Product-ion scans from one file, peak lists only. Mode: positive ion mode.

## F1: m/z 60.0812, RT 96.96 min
43.019(10);44.050(100);44.079(2);45.057(25);60.081(28)

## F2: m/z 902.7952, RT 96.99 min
46.066(18);68.058(6);100.108(6);119.084(6);123.081(7);175.110(7);263.230(8);265.252(7);339.290(22);549.487(17);577.517(19);601.519(61);603.454(7);603.533(100);604.465(6);604.538(11);605.550(67);606.558(8);622.491(6);625.517(59);626.520(12);629.550(6);771.600(6);834.606(7);843.617(17);853.716(5);867.706(11);885.790(6)

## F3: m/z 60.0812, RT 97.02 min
43.019(7);44.050(100);45.058(26);60.081(18)

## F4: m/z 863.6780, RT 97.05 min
46.066(9);74.097(4);93.068(3);147.114(3);158.959(1);259.203(3);261.207(1);315.185(1);369.234(3);486.201(1);495.315(2);537.514(1);550.482(2);565.508(2);572.469(1);573.473(3);575.496(2);577.515(2);578.511(2);587.509(2);601.500(2);602.526(4);603.528(18);635.468(3);747.694(2);781.342(2);802.314(1);863.670(100)

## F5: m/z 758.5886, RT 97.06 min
68.058(4);71.084(4);79.054(2);86.093(2);90.973(3);100.114(3);133.100(4);137.133(3);184.072(100);185.072(5);245.103(3);261.225(6);263.231(2);287.242(4);317.241(4);379.308(2);461.361(34);462.362(7);463.373(18);465.391(3);491.406(3);496.333(2);569.451(3);597.484(14);598.494(3);675.376(2);729.146(2);741.602(9)

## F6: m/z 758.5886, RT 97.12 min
57.070(2);95.086(2);177.161(2);184.073(100);185.061(2);201.144(2);205.159(2);217.180(2);243.208(3);261.224(2);262.217(5);264.235(3);415.030(4);435.348(4);461.355(7);463.297(5);463.376(11);464.388(3);465.384(2);496.334(2);597.478(4);598.483(6);691.282(2);741.603(3)

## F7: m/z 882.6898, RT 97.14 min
81.071(3);86.096(1);166.922(1);184.071(2);185.038(1);283.017(21);284.022(3);333.200(1);334.201(2);337.274(1);398.385(1);489.383(2);550.421(1);568.224(1);585.465(2);587.469(1);596.902(1);599.430(1);601.510(4);619.285(1);622.492(1);623.500(4);627.450(2);723.524(1);744.469(1);828.434(1);855.526(1);882.686(100)

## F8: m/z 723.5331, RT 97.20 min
46.065(11);119.078(1);147.115(4);149.129(5);151.113(2);285.254(1);286.990(4);329.892(1);337.174(6);355.185(12);355.307(3);369.345(6);370.351(2);385.943(2);469.325(1);473.853(1);486.922(1);550.418(1);611.405(1);660.660(1);661.094(1);689.941(1);705.513(1);706.665(3);723.530(100)

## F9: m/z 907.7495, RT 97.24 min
81.069(1);97.100(1);184.073(14);185.076(4);213.090(1);265.006(2);283.017(12);287.996(1);311.258(1);351.255(1);352.246(1);477.372(1);545.445(1);547.465(1);598.483(2);602.523(1);610.449(2);612.468(2);616.498(2);623.315(1);625.514(1);647.495(6);647.845(1);648.499(1);807.997(1);890.660(1);890.692(1);907.754(100)

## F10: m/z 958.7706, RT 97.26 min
46.066(100);74.096(16);79.056(3);90.089(3);97.101(4);100.111(6);173.131(3);226.957(2);267.208(5);281.192(2);311.255(7);335.206(2);341.309(3);491.365(3);597.480(7);598.474(2);605.832(3);614.469(2);616.502(4);622.476(2);623.501(4);773.601(2);891.700(4);923.714(12);924.708(3);940.797(2)

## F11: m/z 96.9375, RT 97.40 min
41.038(26);43.018(100);46.988(61);54.937(99);54.959(6);54.969(2);55.053(57);55.945(46);56.052(12);64.976(58)

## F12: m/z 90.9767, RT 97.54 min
41.038(3);42.042(14);51.023(21);65.040(100);65.894(3);71.927(23);72.938(19)

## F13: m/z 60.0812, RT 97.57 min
43.019(4);44.050(100);45.058(48);60.080(11)

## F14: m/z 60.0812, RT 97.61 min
43.018(8);43.972(2);44.050(100);45.058(63);60.080(11)

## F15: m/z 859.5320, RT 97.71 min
137.094(1);203.050(1);239.233(1);247.244(1);283.017(44);284.017(3);549.476(1);577.520(5);578.523(1);599.498(4);825.689(1);859.528(100)

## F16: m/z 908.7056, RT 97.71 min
93.068(1);184.073(3);195.113(1);277.213(1);283.016(3);315.279(1);333.202(1);339.270(1);451.339(1);591.240(1);611.458(1);613.480(1);617.505(1);628.458(1);628.541(1);648.500(1);649.510(1);652.454(1);808.625(1);873.634(1);908.701(100)

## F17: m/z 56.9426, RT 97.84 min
55.934(100);56.050(14);56.076(1);56.942(7)

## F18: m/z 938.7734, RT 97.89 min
46.066(100);74.095(15);76.078(6);125.094(7);129.069(14);189.161(7);263.223(7);267.207(11);286.221(8);294.226(8);314.268(15);315.190(7);337.276(6);349.231(7);511.384(6);574.488(11);576.491(7);577.511(8);596.463(8);600.502(16);601.509(11);602.523(6);610.445(6);615.490(9);623.492(9);625.507(7);802.499(7);903.735(31)

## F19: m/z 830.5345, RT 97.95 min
74.095(6);114.071(5);120.965(13);184.075(4);206.017(83);235.129(3);237.110(5);264.231(9);266.253(4);330.044(3);332.189(6);480.304(4);495.437(3);602.517(4);621.493(5);625.512(4);628.600(4);647.497(7);648.496(4);745.473(24);746.475(4);750.083(4);752.589(3);771.465(4);794.569(6);812.523(3);815.939(3);830.529(100)

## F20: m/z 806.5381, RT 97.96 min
79.055(6);91.053(3);120.965(27);121.101(4);133.087(5);184.073(28);206.018(94);215.177(6);218.916(5);266.255(5);370.350(8);389.245(5);390.272(4);505.391(5);533.421(6);601.526(4);603.528(4);623.498(24);624.500(3);625.526(3);670.399(4);721.475(39);722.479(8);723.054(3);739.573(5);747.490(11);771.507(4);806.539(100)

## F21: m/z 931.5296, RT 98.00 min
43.056(1);46.066(13);47.069(1);60.080(1);86.095(2);285.223(1);286.990(16);333.199(4);339.288(1);485.201(1);533.426(1);534.424(1);575.500(1);576.499(2);577.517(2);601.508(1);603.538(2);604.538(1);613.474(1);614.486(2);628.553(1);632.491(1);651.452(2);654.478(1);896.726(1);896.750(1);908.480(1);931.529(100)

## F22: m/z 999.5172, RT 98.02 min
60.081(5);74.097(4);88.113(5);91.095(4);304.997(4);308.968(2);317.180(5);370.964(2);376.957(4);407.351(3);518.895(4);640.959(5);642.423(5);667.512(4);796.491(3);863.521(2);865.691(2);897.302(3);931.442(3);931.525(91);932.283(4);932.527(28);937.887(2);941.099(8);963.457(3);966.092(5);967.492(4);999.515(100)

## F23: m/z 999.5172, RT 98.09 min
60.079(5);102.065(4);114.065(6);130.162(2);201.174(4);226.947(8);286.994(11);329.241(5);376.961(6);640.959(2);668.469(4);685.587(4);782.606(4);813.615(2);864.000(5);931.526(100);931.717(3);932.526(20);953.502(4);953.644(4);999.511(59)

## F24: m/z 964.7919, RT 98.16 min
46.066(100);74.096(8);97.101(4);100.112(4);102.127(9);184.066(8);203.175(6);241.189(5);285.217(15);312.236(6);340.275(5);367.224(7);384.257(4);520.152(3);629.480(6);649.507(5);685.479(8);730.567(6);802.409(5);828.506(11);896.514(5);901.714(9);929.731(12);931.516(22);932.529(7);942.451(4);946.972(6);961.995(4)

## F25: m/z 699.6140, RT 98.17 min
56.059(3);63.971(3);64.977(6);81.069(3);95.084(3);98.105(5);121.099(6);135.116(16);145.102(9);149.133(6);151.148(4);161.108(9);162.132(5);195.097(4);215.180(4);220.204(5);243.210(5);244.209(5);247.244(5);248.245(4);257.226(4);260.243(3);269.215(4);287.269(9);369.350(61);370.352(100);371.354(8);564.476(5)

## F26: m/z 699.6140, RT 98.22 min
93.071(8);110.107(5);119.084(9);121.054(8);133.102(9);135.113(9);147.115(6);175.147(10);230.197(6);231.212(8);234.236(6);241.192(6);247.237(9);271.195(7);278.225(5);287.263(12);299.274(18);301.219(12);367.330(5);369.352(76);370.354(100);371.353(5);454.162(5);493.476(5);561.464(7);565.476(5);601.511(7);646.542(5)

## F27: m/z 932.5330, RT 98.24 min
46.066(6);50.966(2);74.096(4);88.113(5);184.071(3);247.242(1);268.972(1);277.214(5);286.988(18);287.992(3);333.198(2);521.423(3);533.415(2);597.472(2);603.532(5);605.551(2);611.459(2);613.478(1);615.501(2);621.475(3);633.510(2);637.497(1);690.505(2);773.632(2);897.746(2);915.699(2);915.772(1);932.529(100)

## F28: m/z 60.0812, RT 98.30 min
42.034(5);43.018(7);44.050(100);45.058(39);60.081(30)

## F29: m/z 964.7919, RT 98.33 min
46.066(100);47.069(4);74.096(67);81.069(4);83.085(4);100.111(6);106.088(4);177.124(4);257.189(6);285.226(8);286.247(8);309.213(4);574.489(5);598.501(4);599.506(8);600.516(3);621.478(5);773.557(3);784.659(6);816.591(3);828.545(4);830.349(11);880.733(4);896.491(6);929.750(6);930.501(5);931.520(11);963.246(4)

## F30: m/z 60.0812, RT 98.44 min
43.030(16);43.479(2);44.051(100);44.562(3);45.058(57);60.081(37)

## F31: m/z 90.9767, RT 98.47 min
46.036(37);65.039(100)

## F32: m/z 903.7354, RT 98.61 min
55.053(7);71.087(9);85.061(6);93.071(6);110.102(7);135.115(9);226.949(7);265.249(10);341.302(9);451.345(6);505.391(9);571.473(7);575.497(6);576.502(7);587.458(5);600.500(6);601.515(5);602.518(7);603.528(6);604.534(29);605.465(7);606.547(10);623.489(9);627.532(100);729.621(5);853.724(5);854.724(14);868.709(7)

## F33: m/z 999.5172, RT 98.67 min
74.096(5);85.091(6);88.114(10);127.075(8);249.116(2);286.990(11);308.973(3);544.320(7);602.497(3);640.951(2);667.532(5);684.989(4);879.743(2);904.743(3);928.498(5);931.526(100);931.689(2);932.528(25);975.975(3);976.460(2);999.516(78)

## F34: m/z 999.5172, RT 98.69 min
60.081(3);286.987(21);308.969(4);374.147(3);517.415(3);606.559(2);647.251(3);667.531(5);726.837(4);862.480(5);931.527(100);931.797(3);932.526(22);933.537(3);953.500(3);976.974(2);999.515(57)

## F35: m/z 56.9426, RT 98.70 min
55.934(100);56.051(11);56.353(1);56.943(32);56.966(2)

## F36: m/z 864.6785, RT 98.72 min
86.060(1);100.110(2);202.216(7);275.201(1);280.237(1);297.219(1);315.284(1);317.204(1);336.925(1);337.274(1);434.978(1);547.474(2);549.473(1);573.476(1);582.416(1);587.457(1);591.526(2);603.406(2);603.540(4);604.537(19);605.036(1);605.537(1);667.431(1);737.313(1);781.562(1);797.539(1);829.713(2);864.677(100)

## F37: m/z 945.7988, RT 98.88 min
60.081(4);74.097(100);75.100(17);179.177(2);241.159(2);369.353(3);544.367(2)

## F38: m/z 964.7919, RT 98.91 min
46.066(100);74.096(13);95.061(4);119.086(4);135.114(6);179.142(9);259.208(5);263.234(5);286.990(6);341.206(6);341.304(7);604.173(5);626.512(5);647.518(4);649.509(9);651.522(8);663.175(4);665.462(5);679.175(4);708.516(6);749.540(5);803.419(4);815.081(5);896.722(4);929.748(29);930.742(4);931.526(10);964.779(47)

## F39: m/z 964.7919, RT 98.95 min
46.066(100);67.055(7);74.097(23);79.053(5);83.083(4);90.974(2);214.167(4);268.210(4);320.925(2);329.236(5);339.294(2);367.176(3);367.211(3);533.427(4);573.469(4);599.513(2);600.479(2);601.503(7);602.519(5);605.801(3);647.504(4);648.517(3);850.406(2);896.734(6);901.736(6);928.736(5);929.744(11);931.523(4)

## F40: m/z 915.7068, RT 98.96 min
46.066(53);55.054(1);74.094(1);83.085(2);113.094(2);130.073(1);199.148(1);234.227(1);259.206(2);261.222(1);287.232(2);337.274(1);597.460(2);598.487(4);599.502(2);600.507(6);601.516(1);602.517(1);626.515(1);628.537(2);635.461(2);685.530(1);835.690(1);853.719(2);862.731(1);880.744(23);881.750(2);915.703(100)

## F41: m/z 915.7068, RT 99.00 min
46.065(35);109.065(2);137.133(1);144.086(1);175.150(1);219.174(2);241.194(2);243.209(2);261.223(4);357.175(3);367.219(2);457.327(2);573.483(1);574.489(1);576.206(2);597.479(4);598.495(2);599.502(5);600.503(5);602.523(2);617.516(1);618.508(2);738.561(2);838.698(1);863.719(1);880.743(19);881.745(2);915.702(100)

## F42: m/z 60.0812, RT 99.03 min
44.050(100);45.058(45);60.081(18)

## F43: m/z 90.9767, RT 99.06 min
56.945(48);56.968(22);56.987(9);57.018(3);62.981(12);65.038(100);65.061(3);72.081(17);72.935(16)

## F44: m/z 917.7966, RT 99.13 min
46.066(100);47.069(5);74.096(2);83.085(2);317.209(2);575.501(4);598.485(2);635.464(3);637.488(3);854.733(2);882.747(2)

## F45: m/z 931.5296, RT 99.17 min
45.045(1);46.066(11);55.056(1);60.082(10);113.094(1);139.111(1);165.130(1);263.232(1);286.989(21);315.182(1);475.380(1);485.199(1);533.419(5);577.522(1);578.517(4);597.483(1);599.445(1);603.532(4);615.500(4);629.461(1);632.551(1);634.516(1);797.657(1);853.719(1);863.666(1);879.738(1);897.752(3);931.525(100)

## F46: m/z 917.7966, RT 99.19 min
46.066(100);47.067(5);57.069(3);318.207(3);337.271(3);343.224(3);635.455(4);637.478(4);854.727(4);882.745(6)

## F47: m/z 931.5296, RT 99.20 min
46.066(13);60.055(1);60.081(15);61.076(1);109.100(1);169.099(2);275.196(1);283.202(1);284.210(1);286.989(16);339.292(2);533.422(2);577.516(2);578.520(2);597.488(1);603.533(2);613.486(1);615.499(2);622.474(1);631.483(1);634.519(1);651.454(2);797.670(1);853.737(1);879.744(2);896.741(2);897.757(2);931.528(100)

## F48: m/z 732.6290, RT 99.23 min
46.066(100);46.957(3);47.068(8);74.097(13);81.067(4);184.073(14);245.228(3);285.254(4);369.347(2);515.265(5);665.263(2);698.948(6);732.631(20)

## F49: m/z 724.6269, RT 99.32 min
46.066(100);85.102(4);88.112(21);135.117(3);161.131(7);245.115(5);247.237(3);268.208(3);299.277(4);317.898(9);343.222(4);351.327(3);357.200(9);369.349(11);369.774(3);371.157(3);706.516(3);724.635(12)

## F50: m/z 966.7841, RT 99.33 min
46.066(100);72.081(2);74.097(9);83.060(4);95.057(2);97.100(10);100.111(4);137.130(4);163.146(5);282.276(4);358.295(3);451.272(2);545.378(2);573.491(3);574.484(3);621.497(2);627.547(3);628.526(2);637.233(7);859.185(3);898.679(3);903.728(5);911.095(2);920.661(3);922.011(2);932.529(6);933.951(4);954.531(3)

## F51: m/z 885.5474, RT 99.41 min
95.086(3);117.072(2);161.129(5);169.158(2);277.186(2);277.217(8);278.217(8);279.222(2);283.018(45);284.017(2);334.205(2);549.491(5);569.452(2);573.484(8);574.487(8);575.502(2);587.466(10);588.469(12);589.463(2);595.471(2);603.537(5);613.481(6);614.483(11);625.516(7);629.476(2);631.479(2);868.707(7);885.544(100)

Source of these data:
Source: Homo sapiens
Acquired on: 6545 Q-TOF LC/MS
Study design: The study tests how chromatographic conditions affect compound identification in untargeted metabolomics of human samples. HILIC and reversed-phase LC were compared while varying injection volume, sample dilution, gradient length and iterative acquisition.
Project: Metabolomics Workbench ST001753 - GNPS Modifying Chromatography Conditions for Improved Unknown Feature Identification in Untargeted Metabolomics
